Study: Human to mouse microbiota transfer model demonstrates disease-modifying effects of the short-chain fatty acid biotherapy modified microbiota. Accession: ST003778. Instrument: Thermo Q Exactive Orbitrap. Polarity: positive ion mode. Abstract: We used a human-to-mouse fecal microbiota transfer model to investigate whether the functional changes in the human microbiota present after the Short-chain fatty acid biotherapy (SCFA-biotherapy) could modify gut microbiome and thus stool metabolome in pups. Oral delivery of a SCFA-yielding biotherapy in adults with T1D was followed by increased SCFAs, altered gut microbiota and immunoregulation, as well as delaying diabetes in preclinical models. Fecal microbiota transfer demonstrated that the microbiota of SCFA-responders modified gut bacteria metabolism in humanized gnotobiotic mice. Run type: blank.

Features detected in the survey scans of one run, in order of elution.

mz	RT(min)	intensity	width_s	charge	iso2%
147.1688	10.80	8.7e4	21	-	-
305.1810	10.81	4.4e5	130	-	-
184.0610	10.81	1.5e5	54	-	-
530.8278	10.81	1.4e5	70	-	-
128.9697	10.81	1.3e5	31	-	-
193.0959	10.81	1.2e5	18	-	-
138.0917	10.81	8.8e4	21	-	-
340.3035	10.83	2.9e5	55	-	-
213.1238	10.83	2.1e5	76	-	-
198.1859	10.83	1.3e5	15	-	-
168.0695	10.83	1.2e5	8	-	-
86.0602	10.83	1.1e5	13	-	-
1021.7601	10.83	1.1e5	9	-	-
679.4513	10.83	9.9e4	8	-	-
211.1449	10.83	9.6e4	15	-	-
348.7744	10.83	9.3e4	10	-	-
137.0713	10.83	9.0e4	15	-	-
115.0869	10.83	8.7e4	7	-	-
160.0974	10.84	2.9e5	230	-	-
212.1290	10.84	2.9e5	8	-	-
212.1760	10.84	1.8e5	27	-	-
252.1592	10.84	8.5e4	15	-	-
212.0788	10.86	3.0e5	17	-	-
413.8606	10.86	1.4e5	19	-	-
132.1237	10.87	1.7e5	12	-	-
162.0705	10.87	1.4e5	53	-	-
1114.7587	10.87	1.3e5	38	-	-
163.1335	10.87	1.2e5	17	-	-
105.0742	10.87	1.1e5	7	-	-
320.0925	10.87	8.6e4	7	-	-
212.1367	10.89	1.5e5	6	-	-
432.1863	10.89	1.0e5	17	-	-
224.0918	10.89	8.5e4	8	-	-
88.0758	10.90	2.4e5	69	-	-
1030.7778	10.90	1.8e5	50	-	-
1220.7225	10.90	1.3e5	15	-	-
643.8390	10.92	1.7e5	23	-	-
255.1462	10.92	1.5e5	30	-	-
182.1546	10.92	1.0e5	6	-	-
202.1190	10.92	9.2e4	15	-	-
268.1170	10.94	2.9e5	60	-	-
1010.7681	10.94	1.3e5	10	-	-
238.1443	10.94	1.2e5	24	-	-
332.8698	10.94	9.4e4	7	-	-
128.9635	10.95	2.2e5	12	-	-
176.0923	10.95	9.8e4	16	-	-
398.2297	10.95	9.7e4	5	-	-
340.2172	10.97	2.9e5	26	-	-
811.8049	10.97	1.7e5	17	-	-
226.9372	10.97	1.3e5	31	-	-
224.1762	10.97	1.1e5	27	-	-
210.1129	10.97	1.1e5	39	-	-
203.1072	10.97	1.1e5	11	-	-
212.0125	10.97	1.1e5	32	-	-
185.2021	10.97	1.0e5	9	-	-
172.1702	10.97	1.0e5	38	-	-
140.0709	10.97	9.8e4	12	-	-
110.0603	10.97	9.5e4	6	-	-
601.8479	10.98	2.1e5	43	-	-
182.1909	10.98	1.4e5	49	-	-
196.1815	10.98	1.2e5	14	-	-
188.0924	10.98	8.8e4	7	-	-
144.1751	11.00	2.8e5	27	-	-
290.2085	11.00	1.2e5	36	-	-
129.1026	11.00	1.1e5	27	-	-
340.1824	11.00	1.1e5	7	-	-
244.2025	11.00	1.0e5	48	-	-
139.1368	11.00	9.4e4	8	-	-
158.1181	11.00	9.3e4	24	-	-
250.1897	11.00	8.7e4	21	-	-
727.8207	11.01	1.8e5	16	-	-
194.1273	11.01	1.1e5	8	-	-
272.1129	11.01	1.1e5	23	-	-
258.1092	11.01	1.1e5	23	-	-
150.0552	11.01	1.0e5	13	-	-
128.9439	11.03	2.5e5	32	-	-
212.1230	11.03	2.3e5	42	-	-
100.1124	11.03	1.8e5	27	-	-
340.3151	11.03	1.4e5	7	-	-
452.3572	11.03	1.3e5	36	-	-
128.9636	11.05	2.1e5	6	-	-
842.8029	11.05	2.0e5	32	-	-
244.1913	11.05	8.9e4	6	-	-
284.1976	11.05	8.6e4	15	-	-
223.0761	11.06	2.1e5	13	-	-
769.8118	11.06	1.7e5	29	-	-
873.8064	11.06	1.2e5	6	-	-
464.3356	11.06	1.1e5	12	-	-
224.1863	11.06	1.0e5	16	-	-
288.0937	11.08	1.9e5	110	-	-
413.7914	11.08	1.3e5	21	-	-
221.1178	11.08	1.2e5	11	-	-
200.0924	11.08	9.3e4	5	-	-
256.1182	11.08	8.8e4	7	-	-
198.1859	11.09	1.0e5	22	-	-
179.1129	11.11	1.9e5	12	-	-
946.7963	11.11	1.5e5	11	-	-
149.1177	11.11	1.4e5	10	-	-
284.0902	11.11	1.2e5	10	-	-
168.0769	11.11	9.2e4	15	-	-
